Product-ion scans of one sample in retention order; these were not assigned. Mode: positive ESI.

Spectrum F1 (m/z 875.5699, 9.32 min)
++++ 50-100%: 875.5710 | ++ 4-15%: 277.0593; 311.2950; 603.5368 | + 0-4%: 177.1135; 179.0798; 184.0732; 245.0302; 263.0403; 265.2539; 267.9997; 274.1205; 283.9986; 299.0402; 312.2979; 339.2844; 575.4952; 577.5248; 599.5010; 601.5182; 604.5385; 787.5128; 847.5610; 848.5596

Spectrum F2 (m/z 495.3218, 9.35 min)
++++ 50-100%: 495.3234 | +++ 15-50%: 311.2911

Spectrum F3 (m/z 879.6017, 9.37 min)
++++ 50-100%: 879.6027 | ++ 4-15%: 277.0594; 311.2936; 603.5359; 847.5657 | + 0-4%: 133.0872; 263.0444; 265.2562; 278.0577; 280.0731; 283.0212; 299.0430; 305.9825; 312.2971; 313.3032; 577.5218; 583.3252; 601.5148; 604.5403; 605.5497; 606.5505; 615.3450; 848.5649; 849.5539; 875.5681; 876.5758; 876.7130; 877.5833

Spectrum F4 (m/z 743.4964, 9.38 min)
++++ 50-100%: 601.5216; 603.5359; 743.4919 | +++ 15-50%: 184.0730; 308.2977; 311.2948; 577.5231; 599.5026; 602.5253; 604.5434; 605.5495 | ++ 4-15%: 109.1030; 135.1157; 137.1303; 149.1319; 164.0085; 247.2444; 265.2552; 306.2773; 310.3092; 339.2896; 340.2877; 578.5216; 600.5136; 606.5565; 741.4561 | + 0-4%: 95.0866; 337.2711

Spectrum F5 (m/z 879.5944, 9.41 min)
++++ 50-100%: 277.0582; 603.5341; 879.5948 | +++ 15-50%: 577.5174; 604.5392; 605.5502; 847.5626; 848.5646 | ++ 4-15%: 179.0820; 184.0741; 245.0363; 263.0414; 265.2538; 278.0627; 280.0757; 283.0231; 305.9795; 339.2926; 578.5270; 583.3277; 606.5571; 615.3419; 749.5295; 875.5883; 876.5674; 876.7157; 877.5762; 877.7129

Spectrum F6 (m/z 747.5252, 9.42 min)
++++ 50-100%: 747.5232 | ++ 4-15%: 184.0737; 603.5344; 605.5521 | + 0-4%: 95.0861; 137.1316; 247.2454; 265.2514; 266.2538; 308.2941; 311.2983; 312.2976; 313.3001; 339.2892; 577.5201; 578.5244; 602.5207; 604.5335; 606.5533; 744.5011; 745.4778

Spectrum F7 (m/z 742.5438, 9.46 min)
++++ 50-100%: 601.5209 | +++ 15-50%: 602.5233; 603.5336 | ++ 4-15%: 263.2376; 265.2521; 306.2800; 308.2946; 311.2963; 339.2870; 577.5173; 599.5015; 604.5402; 605.5476; 739.5087

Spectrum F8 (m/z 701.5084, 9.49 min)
++++ 50-100%: 184.0736 | +++ 15-50%: 603.5373; 604.5381; 699.4769 | ++ 4-15%: 265.2533; 311.2957; 339.2915; 600.5049; 601.5158; 605.5468; 699.9772

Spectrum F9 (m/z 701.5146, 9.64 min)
++++ 50-100%: 184.0738; 603.5355 | +++ 15-50%: 604.5389; 605.5506 | ++ 4-15%: 95.0864; 109.1033; 135.1172; 155.0097; 265.2523; 339.2923; 575.4969; 600.5090; 601.5166; 606.5576

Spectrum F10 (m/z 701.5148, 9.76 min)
++++ 50-100%: 184.0735; 603.5354 | +++ 15-50%: 604.5391; 605.5483 | ++ 4-15%: 97.1027; 121.0988; 155.0107; 247.2470; 265.2536; 266.2568; 339.2910; 340.2963; 575.5030; 578.5250; 600.5080; 601.5165; 606.5516

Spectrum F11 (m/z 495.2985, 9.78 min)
++++ 50-100%: 495.3007 | + 0-4%: 270.3164

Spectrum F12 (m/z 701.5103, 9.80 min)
++++ 50-100%: 184.0726; 603.5350 | +++ 15-50%: 265.2532; 604.5366; 605.5501 | ++ 4-15%: 95.0873; 135.1181; 149.1313; 155.0128; 163.1490; 247.2409; 266.2553; 339.2902; 340.2920; 575.5048; 578.5261; 600.5053; 601.5156; 606.5524

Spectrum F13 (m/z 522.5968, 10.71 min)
++++ 50-100%: 522.5982 | + 0-4%: 520.5844

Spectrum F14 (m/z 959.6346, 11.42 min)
++++ 50-100%: 959.6422 | ++ 4-15%: 200.1257; 591.3457; 707.4587; 823.5407 | + 0-4%: 417.2527; 475.2904; 533.3267; 591.3762; 649.4111; 765.5115; 939.6109; 957.6635

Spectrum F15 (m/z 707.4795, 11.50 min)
++++ 50-100%: 639.4983 | +++ 15-50%: 184.0724; 640.4991 | ++ 4-15%: 607.3867; 641.5076

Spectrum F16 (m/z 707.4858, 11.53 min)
++++ 50-100%: 639.4969 | +++ 15-50%: 184.0732; 640.5012 | ++ 4-15%: 325.2050; 495.2562; 551.3306; 607.3983; 639.4222; 641.5067

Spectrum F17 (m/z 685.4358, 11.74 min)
++++ 50-100%: 685.4374 | + 0-4%: 685.2700

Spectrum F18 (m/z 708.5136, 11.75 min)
++++ 50-100%: 495.2672; 551.3298; 607.3936; 663.4560; 664.4580 | +++ 15-50%: 496.2726; 552.3332; 608.3932 | ++ 4-15%: 184.0736; 439.2033; 497.2753; 553.3350; 609.3950; 665.4608

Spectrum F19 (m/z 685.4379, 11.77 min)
++++ 50-100%: 685.4371 | + 0-4%: 685.2545

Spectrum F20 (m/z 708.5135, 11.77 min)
++++ 50-100%: 495.2665; 551.3301; 607.3922; 663.4548 | +++ 15-50%: 439.2043; 496.2707; 552.3331; 608.3960; 664.4584 | ++ 4-15%: 553.3359; 609.3959; 665.4598

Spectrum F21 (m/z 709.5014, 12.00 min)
++++ 50-100%: 641.5145 | +++ 15-50%: 642.5191; 705.7975; 706.1311 | ++ 4-15%: 184.0730; 495.2776; 496.2731; 551.3307; 552.3309; 607.3903; 643.5161; 663.4583; 706.4641; 707.4542

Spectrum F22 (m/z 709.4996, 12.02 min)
++++ 50-100%: 641.5110 | +++ 15-50%: 642.5162; 706.1373; 706.4692 | ++ 4-15%: 184.0731; 495.2652; 551.3267; 607.3912; 643.5178; 663.4578; 664.4476; 705.8032; 706.7961

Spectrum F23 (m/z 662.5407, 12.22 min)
++++ 50-100%: 662.5430 | +++ 15-50%: 383.3141; 405.2976; 411.3478; 523.4714; 545.4489

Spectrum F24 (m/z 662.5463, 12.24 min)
++++ 50-100%: 662.5420 | +++ 15-50%: 383.3142; 405.2995; 411.3478; 523.4726; 524.4767 | ++ 4-15%: 412.3511; 546.4555

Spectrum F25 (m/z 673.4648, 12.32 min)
++++ 50-100%: 605.4784 | +++ 15-50%: 383.3178; 606.4780 | ++ 4-15%: 405.2994; 439.3778; 605.3818

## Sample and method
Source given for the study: food metagenome
Instrument: maXis
Study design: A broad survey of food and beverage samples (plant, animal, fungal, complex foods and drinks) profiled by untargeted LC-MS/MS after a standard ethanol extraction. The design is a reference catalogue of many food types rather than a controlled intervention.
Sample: extract: ethanol-water (19:1); method: C18 reverse phase UHPLC, ESI positive, Bruker maXis impact HD; material: Rice_wild_100_cooked_NS_as_to_fat_added_in_cooking; setting: solid material, frozen; food category: food_source_complex
Dataset: GFOP - Food - Beverage - Data set 1
Keywords: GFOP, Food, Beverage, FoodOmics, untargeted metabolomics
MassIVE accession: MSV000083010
